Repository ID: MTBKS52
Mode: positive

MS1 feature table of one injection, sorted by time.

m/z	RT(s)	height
111.520	613	1.5e1
277.208	613	1.7e1
1032.433	614	5.3e1
346.280	616	6.8e1
115.971	616	2.1e1
130.010	616	2.1e1
191.177	616	3.2e1
382.248	616	1.9e1
360.294	617	7.6e1
135.118	617	3.4e1
361.291	617	2.0e1
111.524	617	1.9e1
391.309	617	1.6e1
366.127	618	7.9e1
515.291	618	7.5e1
346.285	618	5.9e1
1042.418	618	2.2e1
358.143	618	1.8e1
704.777	618	6.5e1
673.260	618	3.9e1
186.954	618	2.9e1
615.251	618	2.7e1
1375.586	619	5.2e1
1377.610	619	2.8e1
1370.653	619	2.5e1
1044.398	619	2.4e1
1406.503	619	2.3e1
593.208	619	2.2e1
1043.915	619	3.0e1
715.279	619	2.9e1
368.126	620	7.7e1
1375.611	620	5.4e1
661.315	620	3.3e1
1042.941	620	2.1e1
573.202	620	2.0e1
706.772	621	5.3e1
1376.597	621	3.8e1
673.245	621	3.6e1
633.226	621	3.5e1
243.202	621	3.4e1
728.239	621	2.1e1
365.624	621	1.8e1
406.168	621	1.7e1
708.354	621	3.0e1
1378.596	621	1.4e1
404.311	623	8.3e1
113.018	623	1.4e1
158.961	623	7.4e1
1033.423	623	2.1e1
130.970	624	3.7e1
376.283	624	1.4e1
111.523	625	2.2e1
182.981	625	1.5e1
478.255	625	5.6e1
158.002	625	3.4e1
139.990	625	2.4e1
432.187	626	2.2e1
1032.450	627	3.7e1
540.266	628	8.3e1
617.205	629	3.8e1
500.289	629	1.6e1
154.991	629	1.5e1
412.184	629	4.1e1
452.213	630	7.1e1
522.242	630	2.7e1
286.608	630	2.2e1
184.979	630	1.7e1
115.969	630	1.5e1
113.968	631	4.4e1
277.607	631	2.0e1
158.006	632	2.2e1
110.024	633	2.2e1
186.962	633	3.7e1
130.969	633	2.6e1
143.964	634	1.6e1
366.127	634	4.0e1
141.960	634	3.9e1
515.285	635	7.3e1
677.328	635	5.4e1
702.285	635	4.2e1
293.195	635	3.6e1
1375.605	635	3.1e1
100.512	635	2.0e1
704.766	635	4.2e1
728.236	635	1.8e1
368.125	636	4.5e1
733.236	636	3.5e1
673.258	636	3.4e1
243.208	636	2.9e1
593.206	636	1.6e1
659.310	636	6.3e1
355.263	636	2.8e1
309.192	636	2.5e1
367.128	637	8.1e1
704.269	637	5.3e1
578.235	637	1.6e1
366.623	637	1.5e1
1048.442	637	1.7e1
596.237	638	3.4e1
279.220	638	1.6e1
577.227	638	5.1e1
468.281	639	5.0e1
304.284	639	2.2e1
569.195	639	1.4e1
139.990	640	3.4e1
651.193	640	1.4e1
469.104	641	1.6e1
458.239	641	2.4e1
1046.430	641	1.5e1
275.193	642	3.4e1
540.268	643	5.5e1
452.215	643	5.4e1
184.981	643	1.6e1
492.241	644	7.3e1
139.989	644	2.5e1
1046.452	645	2.1e1
128.954	645	2.9e1
130.012	645	2.0e1
494.301	645	2.0e1
113.971	646	4.0e1
143.962	647	2.3e1
113.017	647	1.5e1
141.960	648	3.6e1
158.007	649	2.6e1
1046.438	649	2.1e1
111.988	650	1.9e1
113.021	650	1.4e1
113.967	651	4.8e1
141.968	651	4.4e1
1017.447	653	1.9e1
184.986	654	2.6e1
158.963	655	6.7e1
143.965	655	1.9e1
128.956	656	3.0e1
115.971	656	2.3e1
130.969	657	2.6e1
140.991	657	1.5e1
518.287	657	1.5e1
553.379	658	2.0e1
595.251	658	2.6e1
259.199	659	2.5e1
1016.452	660	2.3e1
333.120	660	3.9e1
111.523	660	2.1e1
1017.449	661	1.9e1
775.359	662	2.4e1
158.961	662	6.7e1
139.989	662	3.6e1
115.969	662	2.5e1
430.864	662	2.3e1
141.965	663	4.2e1
110.020	664	2.8e1
355.262	665	1.9e1
661.311	665	1.4e1
110.024	666	2.6e1
128.954	666	2.8e1
696.351	666	2.3e1
499.287	666	1.9e1
529.184	667	3.2e1
559.130	667	7.9e1
259.196	667	4.3e1
467.091	667	3.8e1
992.421	667	2.8e1
1034.398	667	1.4e1
561.138	668	7.0e1
991.405	668	5.2e1
1065.321	668	4.7e1
1031.393	668	6.9e1
1062.321	668	3.6e1
300.963	668	3.0e1
532.175	668	2.0e1
280.082	668	1.6e1
281.080	669	2.7e1
158.001	669	2.3e1
184.978	670	2.1e1
141.966	671	3.6e1
130.012	671	1.6e1
111.525	672	2.0e1
370.142	672	1.9e1
494.281	672	2.9e1
143.962	672	1.9e1
366.356	672	1.4e1
158.959	673	6.0e1
534.174	673	3.1e1
460.251	673	2.0e1
500.234	673	5.3e1
955.486	673	5.0e1
534.183	674	2.8e1
113.022	674	1.6e1
558.246	674	2.2e1
287.618	675	4.2e1
956.468	675	2.2e1
622.209	675	2.2e1
289.622	675	1.5e1
547.257	675	4.7e1
184.067	675	1.9e1
288.617	676	4.3e1
548.755	676	3.2e1
502.296	676	3.2e1
1122.477	676	2.3e1
806.912	676	1.9e1
287.118	676	1.6e1
130.973	676	1.5e1
619.213	676	4.0e1
562.244	677	6.4e1
619.200	677	4.5e1
143.962	677	1.9e1
523.008	677	2.8e1
1121.487	677	2.5e1
158.003	677	2.2e1
113.018	677	1.6e1
596.268	678	8.2e1
453.223	678	4.3e1
335.148	678	2.6e1
623.202	678	2.2e1
639.150	678	2.0e1
604.176	678	1.9e1
1056.517	679	3.8e1
112.520	679	1.5e1
140.996	679	1.4e1
602.212	679	3.4e1
128.953	679	2.7e1
1147.387	679	2.0e1
515.288	680	3.2e1
130.974	680	2.0e1
1151.424	680	1.9e1
115.968	680	1.9e1
583.233	680	1.8e1
113.968	680	4.2e1
279.218	680	2.1e1
406.160	680	1.5e1
262.218	681	2.5e1
545.225	681	2.1e1
286.108	681	2.0e1
553.233	681	2.0e1
498.281	682	5.3e1
568.182	682	4.2e1
243.202	682	2.6e1
115.970	682	2.2e1
539.257	682	4.8e1
544.223	682	3.7e1
141.963	682	3.6e1
1036.493	682	3.5e1
701.315	682	3.1e1
263.225	682	2.4e1
576.167	682	1.6e1
110.022	683	2.9e1
336.244	683	2.6e1
482.292	684	7.9e1
158.963	684	6.3e1
559.133	686	4.3e1
315.178	686	2.6e1
275.190	687	5.9e1
410.172	687	2.7e1
955.490	687	4.0e1
241.184	687	2.8e1
533.178	687	2.2e1
211.028	687	2.0e1
1004.435	687	1.9e1
1009.413	688	7.4e1
293.201	688	5.4e1
500.238	688	5.0e1
130.970	688	1.5e1
1065.333	688	4.9e1
1033.400	688	4.4e1
1038.367	688	2.3e1
259.195	689	7.2e1
561.142	689	7.1e1
508.246	689	6.8e1
560.136	689	4.4e1
115.966	689	1.8e1
229.041	690	3.5e1
562.138	690	1.8e1
1024.504	690	6.1e1
1040.346	690	1.7e1
997.537	691	6.9e1
1024.481	691	5.0e1
1036.378	691	2.8e1
309.195	691	2.7e1
540.713	691	2.5e1
1040.579	691	4.4e1
453.221	691	3.1e1
278.609	691	2.3e1
619.208	692	3.3e1
289.121	692	1.8e1
287.621	692	3.3e1
139.992	692	3.0e1
288.621	692	2.7e1
412.189	693	6.8e1
337.146	693	1.5e1
548.260	693	4.1e1
130.968	693	2.4e1
642.198	693	1.6e1
1056.537	694	8.1e1
158.961	694	5.6e1
635.155	695	5.1e1
545.735	695	3.4e1
546.732	695	3.1e1
1054.536	695	2.4e1
366.345	695	1.9e1
511.213	695	4.9e1
633.160	695	3.5e1
596.272	695	2.6e1
564.180	695	1.4e1
543.237	696	8.4e1
568.195	696	6.9e1
515.285	696	5.4e1
571.197	696	4.1e1
110.022	696	3.1e1
534.293	696	3.0e1
286.110	696	2.6e1
407.171	696	2.1e1
1147.409	696	1.7e1
139.989	696	3.0e1
632.146	696	2.5e1
544.749	696	2.3e1
229.132	696	1.6e1
617.195	697	2.0e1
406.161	697	1.9e1
243.203	697	4.7e1
311.018	697	2.9e1
501.244	698	3.8e1
584.217	699	1.4e1
184.983	699	2.4e1
158.963	700	5.5e1
141.963	700	3.0e1
651.170	701	3.6e1
111.523	701	2.9e1
130.968	702	2.2e1
619.240	703	6.8e1
158.002	703	2.5e1
139.992	704	3.9e1
115.967	705	2.0e1
280.221	705	6.0e1
335.139	705	2.1e1
478.252	706	3.1e1
145.954	706	1.6e1
130.011	706	1.5e1
113.018	707	1.6e1
494.286	708	2.4e1
158.962	709	6.0e1
454.266	709	5.1e1
366.356	709	2.0e1
112.521	709	1.7e1
115.969	709	2.1e1
313.253	709	1.5e1
139.988	710	4.5e1
545.346	710	1.8e1
141.963	710	3.5e1
100.510	711	3.3e1
130.971	711	1.6e1
158.003	712	2.8e1
465.239	713	2.7e1
434.220	713	3.1e1
471.222	714	6.3e1
415.203	714	6.2e1
529.213	714	4.6e1
487.122	714	2.8e1
490.223	714	4.0e1
184.983	714	2.7e1
471.214	715	6.8e1
261.211	715	6.2e1
337.255	715	2.4e1
455.186	716	6.9e1
489.123	716	3.7e1
186.959	717	2.4e1
309.192	717	1.5e1
130.972	717	1.6e1
545.347	718	3.0e1
128.952	718	2.0e1
522.247	718	1.9e1
143.962	718	3.1e1
491.113	718	1.5e1
113.014	719	1.5e1
140.998	720	2.0e1
572.388	721	2.0e1
158.964	721	5.2e1
484.349	721	4.9e1
445.283	722	4.9e1
489.297	722	2.7e1
445.289	722	5.6e1
440.327	722	4.4e1
113.965	722	3.1e1
380.313	723	5.6e1
158.000	723	2.4e1
677.324	723	1.9e1
433.208	724	4.8e1
379.280	724	3.6e1
130.968	724	1.6e1
261.210	725	2.0e1
241.874	725	1.4e1
141.961	725	3.6e1
128.951	725	1.6e1
140.994	726	1.8e1
158.960	727	4.4e1
141.002	727	1.9e1
115.969	727	3.0e1
143.960	727	2.7e1
141.990	727	2.2e1
128.955	728	1.6e1
